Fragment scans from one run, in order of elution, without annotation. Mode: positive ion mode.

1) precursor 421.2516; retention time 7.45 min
86.065 374
112.126 458
125.000 412
146.060 328
147.030 351
147.115 313
163.018 374
183.026 359
194.000 320
205.049 366
207.110 389
213.953 343
217.127 359
223.064 328
235.165 343
247.117 366
257.138 366
285.305 320
290.698 397
291.038 397
298.207 435
331.214 999
341.229 397
349.249 420
351.337 351
353.185 366
395.123 336
418.322 381

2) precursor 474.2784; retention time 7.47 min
123.119 490
142.940 415
149.056 537
152.104 500
175.111 424
175.130 452
182.112 424
184.115 443
197.906 519
202.124 999
203.120 707
216.184 490
220.135 905
239.159 434
263.159 594
281.304 537
284.871 415
296.197 434
306.730 443
311.089 443
311.166 424
313.217 990
331.213 801
332.212 434
362.157 641
366.712 443
379.211 537
471.306 679

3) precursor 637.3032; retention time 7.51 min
99.068 89
129.053 91
147.117 102
239.056 104
253.185 91
260.960 95
295.100 91
304.259 479
305.175 153
305.270 104
309.117 97
311.293 131
313.215 93
337.021 104
353.265 999
354.268 204
355.265 114
373.262 95
392.226 98
403.769 106
505.260 115
522.582 91
525.181 250
525.305 108
581.241 622
582.247 316
582.464 129
637.307 318

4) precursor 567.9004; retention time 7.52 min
89.058 111
106.052 128
121.095 133
145.057 138
166.084 131
175.051 141
226.948 121
241.129 133
251.170 109
337.283 121
342.178 111
350.268 121
392.735 133
400.761 116
402.255 133
402.761 999
403.263 133
403.757 264
404.761 145
405.273 128
465.386 126
476.830 106
494.812 111
506.467 145
512.870 121
522.246 126
565.351 377
566.369 175

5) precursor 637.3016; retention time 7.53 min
121.097 71
239.046 74
275.199 85
283.108 66
293.281 80
304.261 373
305.260 64
305.901 66
330.795 85
353.203 64
353.264 999
354.273 153
367.204 70
383.218 64
393.087 152
393.113 70
419.217 73
475.692 79
487.257 82
525.177 311
525.282 64
555.252 109
579.870 85
581.239 658
582.249 359
583.247 95
609.223 92
637.305 262

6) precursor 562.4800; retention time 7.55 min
142.940 189
150.125 197
167.997 210
219.172 428
220.179 239
220.930 201
226.946 206
231.147 273
252.910 239
284.295 890
285.294 235
307.256 201
309.159 231
341.192 248
348.698 218
350.275 189
386.265 193
386.781 197
390.750 252
394.281 193
396.250 214
404.852 256
445.219 214
452.158 193
456.380 206
501.350 218
506.436 197
562.484 999

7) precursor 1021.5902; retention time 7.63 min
204.133 140
226.963 160
233.120 134
248.175 127
331.258 140
353.267 118
359.730 124
366.175 118
381.305 134
384.079 114
391.254 124
421.252 140
449.299 140
495.290 114
535.506 144
553.270 124
562.859 124
575.429 118
691.310 526
692.238 166
692.317 999
693.322 124
694.328 140
701.463 131
766.756 127
776.635 147
796.858 124
849.854 127

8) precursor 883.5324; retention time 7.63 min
107.083 56
155.010 63
246.121 44
262.859 53
283.014 52
287.229 50
343.256 45
353.263 43
374.877 51
407.145 46
414.227 54
424.900 47
428.236 43
464.352 46
504.298 44
547.158 51
553.255 999
553.334 66
554.260 452
555.258 151
624.497 53
627.533 158
628.515 62
637.171 63
714.923 49
777.439 49
788.403 44
830.581 60

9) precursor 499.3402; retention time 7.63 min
105.075 301
131.004 238
134.113 244
162.019 255
167.088 318
200.199 426
209.135 255
218.121 375
219.168 329
226.954 284
231.141 250
244.227 999
247.233 255
283.262 590
284.264 272
298.987 255
299.913 267
310.139 295
324.140 278
326.310 255
335.675 244
349.245 312
350.763 340
388.324 250
392.892 250
395.206 301
437.135 244
496.335 250

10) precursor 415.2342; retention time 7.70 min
62.993 188
105.000 164
119.090 181
153.055 327
153.094 206
159.120 192
184.076 320
198.969 171
219.207 188
227.035 167
228.234 153
241.144 181
277.325 178
295.192 505
295.221 153
296.198 242
313.203 999
313.360 167
331.215 686
335.158 185
349.225 231
366.407 277
367.194 217
367.250 220
367.417 178
382.215 167
386.809 171
413.320 437

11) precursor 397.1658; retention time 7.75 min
123.047 554
131.086 746
147.119 602
149.133 662
153.054 638
161.132 999
162.130 578
187.123 746
189.164 662
190.127 638
191.101 903
191.182 674
197.071 590
219.168 541
221.149 530
229.071 505
304.862 518
308.170 541
311.198 530
331.063 722
339.215 566
356.166 722
357.214 638
359.164 782
366.141 554
375.317 650
379.292 638
381.328 590

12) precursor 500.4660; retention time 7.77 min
119.081 150
132.110 112
147.119 128
156.193 114
200.198 406
201.202 112
235.037 116
239.048 112
244.226 999
245.228 178
245.260 133
262.237 256
283.262 838
284.265 259
285.271 166
303.187 130
305.168 114
341.174 116
343.194 119
348.198 138
348.725 133
354.344 133
411.172 123
421.345 126
435.216 171
438.426 313
439.263 211
500.469 626

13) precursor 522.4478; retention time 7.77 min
145.088 181
190.106 214
191.138 260
199.089 177
205.052 167
240.135 256
244.225 999
245.223 604
252.875 200
273.131 163
295.206 163
317.177 177
341.178 218
343.190 214
347.137 242
351.191 223
353.166 190
359.209 163
361.199 214
370.248 209
387.169 214
406.210 232
432.478 214
464.330 297
473.301 172
500.144 214
505.098 256
522.451 841

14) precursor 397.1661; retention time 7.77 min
130.079 372
147.116 457
155.102 296
161.134 804
169.063 372
189.163 347
191.098 457
192.110 305
193.200 423
220.947 381
223.147 296
234.150 339
243.060 372
299.268 406
304.779 322
327.171 449
336.229 406
343.194 313
344.193 372
354.138 322
357.203 457
360.798 364
364.304 330
365.142 999
372.191 322
376.404 440
376.759 474
395.344 347

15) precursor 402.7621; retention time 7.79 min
64.914 76
104.125 70
147.116 106
148.122 70
175.082 96
189.169 79
205.126 73
218.101 82
240.092 87
249.967 75
270.162 85
283.255 69
311.289 73
331.146 69
341.176 999
342.185 186
343.188 79
345.183 76
349.691 70
352.273 75
359.221 72
361.200 116
364.203 69
367.139 83
369.154 70
394.289 72
398.296 73
402.765 95

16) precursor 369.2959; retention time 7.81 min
95.088 599
105.110 763
109.101 817
129.069 945
161.015 781
185.069 999
212.915 890
213.127 545
214.911 563
228.172 781
230.781 508
231.195 618
239.174 763
244.261 745
262.217 999
266.957 980
268.301 599
273.851 581
282.847 599
283.155 690
295.188 908
307.116 672
317.170 490
324.318 745
330.205 672
347.162 581
357.101 508
367.203 708

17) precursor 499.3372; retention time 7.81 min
109.063 298
113.976 318
146.115 292
150.070 376
152.070 266
160.962 292
180.960 298
200.199 331
200.227 292
244.225 999
256.261 506
262.269 272
283.259 331
284.260 285
319.199 305
328.329 285
360.892 266
371.235 363
376.716 292
385.183 305
405.329 279
407.313 331
422.329 279
434.863 298
460.724 383
481.321 272
493.238 279
497.251 292

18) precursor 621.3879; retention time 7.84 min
92.895 209
112.132 227
112.900 201
137.134 266
147.113 236
166.089 222
187.144 240
192.113 201
193.128 227
200.148 240
208.110 201
226.175 266
252.287 205
257.173 510
258.179 196
259.179 205
279.280 201
296.091 205
322.159 201
337.143 362
349.278 222
365.293 218
421.288 201
434.366 201
467.288 253
479.412 349
618.469 310
621.388 999

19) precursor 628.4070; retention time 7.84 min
121.100 369
142.033 232
147.119 262
188.101 268
243.128 244
256.261 494
272.947 303
288.925 244
300.288 238
319.167 274
344.761 315
367.299 268
391.265 380
402.770 274
403.297 285
408.776 268
429.315 244
462.861 244
487.250 309
500.202 274
505.339 262
538.243 303
549.328 256
554.833 274
573.198 250
609.601 262
625.444 999
626.522 262

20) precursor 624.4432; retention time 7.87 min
101.069 113
157.117 125
158.976 133
175.093 123
177.083 125
197.112 128
215.127 128
221.113 146
235.028 120
259.179 118
271.054 113
282.275 105
300.291 100
315.094 105
319.206 133
337.265 143
339.886 133
340.377 110
394.226 105
394.316 141
421.251 105
478.346 105
534.305 136
552.502 105
563.362 138
565.358 113
621.388 105
624.444 999

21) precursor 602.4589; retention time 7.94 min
55.982 227
109.097 161
133.099 168
147.112 172
166.085 161
171.063 157
197.143 245
219.133 205
246.146 238
251.208 183
255.161 187
259.164 256
262.927 172
288.992 154
298.264 198
300.286 483
310.763 183
312.294 176
375.174 165
389.241 172
402.762 161
438.330 165
482.821 190
511.390 165
525.250 150
543.354 168
557.033 179
602.459 999

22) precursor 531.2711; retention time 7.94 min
97.025 240
111.042 270
119.087 999
120.088 245
122.098 219
123.075 235
133.066 245
133.090 204
151.147 173
181.083 260
203.094 285
218.939 224
225.002 178
237.155 285
242.920 194
249.050 270
251.975 250
284.284 255
341.182 209
389.187 184
408.760 245
421.333 260
443.329 285
447.228 229
450.316 189
463.376 326
529.274 194
529.315 250

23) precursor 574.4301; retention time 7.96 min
62.041 135
137.009 174
181.793 104
184.074 104
203.091 96
221.075 125
237.091 114
242.246 323
250.169 104
256.263 96
263.123 226
266.133 109
303.177 291
319.185 109
322.877 96
362.326 130
392.900 112
403.217 104
420.807 107
427.841 107
428.722 107
474.353 159
525.300 114
530.322 109
540.854 109
542.669 99
572.470 101
574.426 999

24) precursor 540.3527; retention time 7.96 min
153.053 172
184.077 201
210.112 184
240.228 172
241.126 176
279.100 188
283.179 213
358.701 197
402.256 192
404.253 192
404.715 197
415.195 188
418.285 192
427.866 184
433.480 180
449.240 172
449.679 221
480.485 180
495.259 197
498.492 336
498.994 250
499.500 213
501.345 180
503.758 233
507.479 311
507.999 197
537.335 192
540.358 999

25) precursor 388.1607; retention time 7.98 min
59.923 392
125.000 357
147.114 999
149.024 410
159.088 562
181.027 392
183.072 312
192.955 508
193.001 285
207.116 419
228.978 330
240.789 285
267.178 392
280.121 321
285.177 384
287.095 437
301.227 419
304.185 285
311.191 321
315.264 375
318.890 384
327.159 401
335.172 330
341.178 678
342.204 285
359.304 384
364.974 437
386.324 339

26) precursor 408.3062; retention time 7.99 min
104.107 469
117.000 449
122.060 438
133.102 500
139.029 591
159.117 560
167.024 438
180.954 601
191.105 449
204.110 856
219.210 459
225.136 530
234.872 560
238.050 438
278.967 459
299.187 449
317.163 581
324.111 459
330.137 612
332.813 571
341.178 999
342.182 500
359.183 968
361.222 459
369.166 703
406.254 489
406.313 449
406.424 530

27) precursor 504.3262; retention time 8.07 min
112.031 217
145.093 208
163.113 306
201.163 213
228.230 336
229.168 221
229.233 251
236.130 289
236.164 200
252.139 242
253.103 221
253.135 234
254.137 344
256.256 383
277.150 196
280.151 196
290.177 225
301.204 280
305.173 255
332.182 302
367.231 255
388.252 310
392.183 255
438.472 234
444.304 650
501.389 213
502.313 293
504.329 999

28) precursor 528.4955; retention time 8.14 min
89.999 119
174.052 149
220.115 122
244.226 422
245.227 117
245.968 117
246.238 189
261.159 119
272.259 273
272.304 147
282.283 122
283.261 447
311.292 186
341.179 365
344.223 134
371.271 164
376.134 124
393.291 137
402.272 132
402.840 127
411.777 132
436.080 132
464.358 229
466.453 196
497.280 122
504.353 132
513.228 164
528.498 999

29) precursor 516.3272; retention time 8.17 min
95.086 130
107.048 95
117.089 105
177.091 105
202.125 316
203.174 115
211.062 103
223.096 113
248.097 95
248.134 103
257.250 178
258.245 130
266.137 199
267.157 107
275.162 95
284.301 122
303.170 174
344.179 142
345.207 152
365.259 95
404.205 501
405.209 150
440.323 132
448.023 126
451.326 103
456.305 480
457.320 124
516.331 999

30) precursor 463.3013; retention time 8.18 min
164.112 291
200.078 333
211.152 279
212.051 303
222.147 272
238.956 272
258.210 279
278.155 303
281.211 248
285.187 291
313.202 248
317.050 279
328.228 266
331.215 442
333.129 254
343.194 260
351.171 442
352.183 430
352.218 279
377.358 375
414.304 345
420.187 291
423.303 309
443.355 351
444.322 303
457.848 254
461.351 260
463.304 999

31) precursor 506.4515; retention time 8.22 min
102.089 166
112.022 86
123.113 99
141.046 94
149.015 86
165.160 80
184.072 83
191.223 88
193.192 73
200.199 858
228.230 999
229.233 366
236.142 93
245.151 73
250.172 70
256.263 70
256.297 88
267.272 85
318.787 78
338.710 71
341.225 73
343.212 98
347.177 96
359.246 129
372.221 70
378.790 164
469.298 73
506.453 394

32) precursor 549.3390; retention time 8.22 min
125.134 182
142.066 213
184.067 272
207.073 178
214.768 182
235.061 205
237.180 201
244.224 671
272.258 999
294.854 213
313.202 221
322.171 194
332.218 229
366.785 201
377.195 280
393.231 245
393.369 190
399.317 174
402.287 213
414.417 209
418.789 194
465.540 194
476.211 209
489.315 292
493.167 174
503.260 190
505.291 201
549.337 541

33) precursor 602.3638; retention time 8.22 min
51.933 262
128.068 251
133.095 256
171.842 256
220.942 267
242.948 267
246.149 363
247.123 272
256.131 310
265.231 272
292.155 326
318.180 278
341.942 262
347.155 299
355.293 256
365.224 272
367.307 251
378.789 331
395.263 272
464.339 256
490.236 299
501.221 256
505.331 294
542.344 470
543.347 294
543.376 294
545.391 342
602.367 999

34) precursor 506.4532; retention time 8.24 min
87.113 66
98.979 68
133.088 73
179.985 92
186.791 96
198.988 63
200.200 466
201.203 112
207.067 76
220.171 65
228.229 999
229.237 137
233.156 63
245.157 172
285.170 98
312.322 77
325.721 88
327.266 77
341.231 73
359.245 87
378.288 254
381.293 66
400.199 71
460.925 76
486.744 69
503.359 71
504.361 68
506.450 532

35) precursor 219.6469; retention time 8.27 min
112.992 588
115.021 242
116.929 257
119.005 301
123.119 309
131.000 543
132.005 294
132.992 272
149.012 999
161.192 264
166.931 228
167.029 272
175.032 264
175.114 411
176.107 213
201.072 375

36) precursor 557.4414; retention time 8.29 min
106.081 83
115.038 80
135.052 61
155.074 63
199.075 89
244.961 74
245.157 108
256.261 80
291.160 83
311.297 75
341.229 83
376.198 66
378.287 999
378.788 282
379.290 276
379.684 75
379.784 115
380.273 66
381.733 64
397.269 72
415.783 83
419.779 63
437.306 69
443.265 75
477.221 75
489.306 69
515.373 63
529.210 72

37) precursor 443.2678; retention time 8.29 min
98.975 236
109.105 221
130.070 207
131.081 278
137.017 250
137.131 226
161.033 288
175.111 221
195.016 221
228.235 198
256.261 217
259.003 250
261.149 203
282.179 212
323.223 669
323.262 193
324.228 217
341.108 283
341.181 240
341.238 999
341.295 221
342.241 679
344.234 297
359.248 825
360.250 353
361.259 226
400.717 207
441.352 325

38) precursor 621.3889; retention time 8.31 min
137.052 108
227.122 111
236.974 106
239.091 123
240.086 118
254.110 140
257.173 106
261.034 106
309.068 113
311.291 128
316.285 113
329.281 149
339.325 118
340.157 118
340.362 123
349.293 118
393.263 140
407.298 118
469.307 161
510.221 108
529.333 142
530.319 154
531.344 116
536.363 108
560.371 125
603.249 116
619.476 120
621.388 999

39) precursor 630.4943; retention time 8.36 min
102.091 114
149.129 120
150.975 98
159.002 114
165.132 136
173.968 109
194.100 116
194.139 104
201.151 125
208.082 104
284.297 193
285.298 109
288.929 154
290.129 107
293.165 95
294.280 95
328.320 343
335.317 107
370.665 95
372.244 95
376.203 93
376.423 93
422.252 120
515.355 114
563.383 132
566.229 109
627.827 114
630.492 999

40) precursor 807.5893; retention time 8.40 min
96.066 68
158.957 75
184.073 999
185.075 69
207.993 74
224.098 81
259.176 71
381.299 90
382.305 139
414.255 65
414.757 66
451.308 71
453.228 74
453.325 214
464.935 80
465.218 71
470.661 98
525.405 68
542.315 92
622.515 63
624.501 65
630.491 68
692.510 81
706.741 63
745.484 77
755.480 72
776.530 77
805.576 74

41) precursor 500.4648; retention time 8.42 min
122.080 65
128.906 44
137.061 52
137.096 45
158.964 48
165.050 54
186.183 102
188.111 53
211.958 53
214.217 56
228.230 53
242.241 53
242.276 50
256.264 46
269.248 106
283.261 191
284.263 69
297.276 45
298.279 50
311.293 999
312.294 194
312.335 53
359.247 46
362.281 45
435.428 50
472.284 48
497.301 45
498.488 210

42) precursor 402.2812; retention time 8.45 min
125.000 363
173.132 314
184.074 280
184.890 272
189.137 384
216.149 300
223.084 314
243.178 356
253.157 321
263.152 321
270.165 384
283.172 349
285.160 321
297.167 272
297.311 307
302.115 300
310.237 286
311.303 356
320.202 314
341.175 999
341.205 349
342.172 419
343.193 342
359.274 314
365.308 265
368.757 363
383.339 391
393.283 280

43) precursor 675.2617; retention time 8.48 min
105.081 245
116.054 240
122.923 226
124.081 331
128.951 259
175.130 360
184.071 999
223.147 245
234.202 211
255.145 226
267.097 211
293.186 221
299.257 317
307.295 259
313.270 451
313.803 207
349.141 230
355.244 207
359.217 250
394.281 245
407.150 202
415.183 322
438.967 197
454.360 202
557.277 202
568.826 216
636.955 202
675.256 999

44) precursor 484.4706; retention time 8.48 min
60.960 319
89.884 311
118.956 333
157.097 355
167.140 326
174.191 362
193.032 297
200.198 999
201.205 666
207.062 290
211.068 311
217.177 333
220.937 521
228.232 521
236.084 311
261.249 340
270.142 304
283.261 760
284.264 311
300.278 311
307.811 413
311.023 427
311.295 811
312.297 630
312.327 543
383.332 326
428.315 297
484.475 847

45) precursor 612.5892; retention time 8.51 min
125.094 179
142.019 154
173.080 161
223.061 230
257.191 154
267.139 165
283.264 187
284.264 154
284.296 274
294.144 161
298.309 179
311.163 194
311.293 999
312.298 421
313.302 190
335.307 198
346.315 172
355.709 256
402.786 168
408.784 249
450.831 161
467.267 168
529.333 172
577.377 198
592.540 179
609.521 311
610.464 329
612.598 509

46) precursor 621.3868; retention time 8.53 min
104.107 443
107.050 330
133.104 443
185.131 348
191.108 434
211.146 382
218.139 339
223.096 374
237.103 530
275.147 348
283.259 339
285.127 348
294.147 513
311.295 530
312.336 339
345.316 365
392.297 348
394.396 330
415.138 365
428.250 417
556.381 374
564.272 400
605.287 365
617.568 330
619.299 330
619.375 999
621.378 652
621.391 591

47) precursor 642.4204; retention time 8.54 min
155.104 240
158.960 274
163.145 285
165.076 371
223.173 251
226.953 400
257.268 245
312.304 303
338.262 280
339.350 223
345.183 268
394.198 223
395.332 274
407.293 240
466.880 325
483.778 251
506.270 280
509.987 388
527.815 245
580.377 234
603.371 371
606.864 223
614.497 303
631.920 268
639.503 634
639.709 285
640.487 462
642.423 999

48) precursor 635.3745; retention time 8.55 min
184.073 454
209.076 268
211.094 401
226.950 382
227.953 282
269.091 373
307.158 263
311.310 272
333.281 301
336.327 626
338.269 349
338.345 339
339.339 258
350.889 239
356.331 263
362.936 253
393.087 249
404.916 253
455.314 272
462.228 296
575.344 325
577.410 258
601.403 263
632.409 349
633.150 612
633.397 315
633.473 282
635.372 999

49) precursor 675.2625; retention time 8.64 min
95.082 168
112.073 148
121.108 155
184.076 266
228.228 174
264.286 158
270.246 148
270.979 151
281.291 187
300.261 207
313.267 138
362.183 171
407.140 453
408.148 148
471.209 200
535.520 187
539.814 164
599.352 184
642.424 411
642.469 174
643.927 187
644.457 168
648.649 168
672.424 141
672.467 256
673.432 187
673.484 200
675.265 999

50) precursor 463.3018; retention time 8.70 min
141.037 76
147.021 90
157.045 90
187.022 96
205.157 76
208.949 88
223.049 78
228.103 117
240.783 88
311.289 65
320.153 63
324.882 92
329.249 65
331.222 80
341.171 72
341.222 123
349.171 102
351.178 483
351.204 86
352.175 65
353.169 84
367.193 84
377.238 68
407.239 78
436.338 78
447.320 74
461.369 78
463.299 999

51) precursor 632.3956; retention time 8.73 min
101.071 216
144.072 360
166.087 242
226.954 304
285.815 319
294.939 221
307.148 196
309.156 211
321.064 206
326.163 273
329.243 438
359.266 221
391.321 226
414.858 216
462.023 232
520.461 226
563.355 304
564.361 232
598.407 715
598.897 999
599.394 345
599.906 643
604.153 268
620.621 257
629.467 221
629.537 433
629.922 201
630.473 206

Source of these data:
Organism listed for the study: Bryozoan and Tunicates
Acquired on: maXis
Preparation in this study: Invertebrate extracts analysed by UPLC-MS/MS on a maXis instrument.
Study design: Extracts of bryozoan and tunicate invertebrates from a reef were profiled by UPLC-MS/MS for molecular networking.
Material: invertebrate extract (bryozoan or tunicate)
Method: UPLC-MS/MS, maXis
Dataset: Moorea Reef Invertebrate Interactions UPLC MS/MS
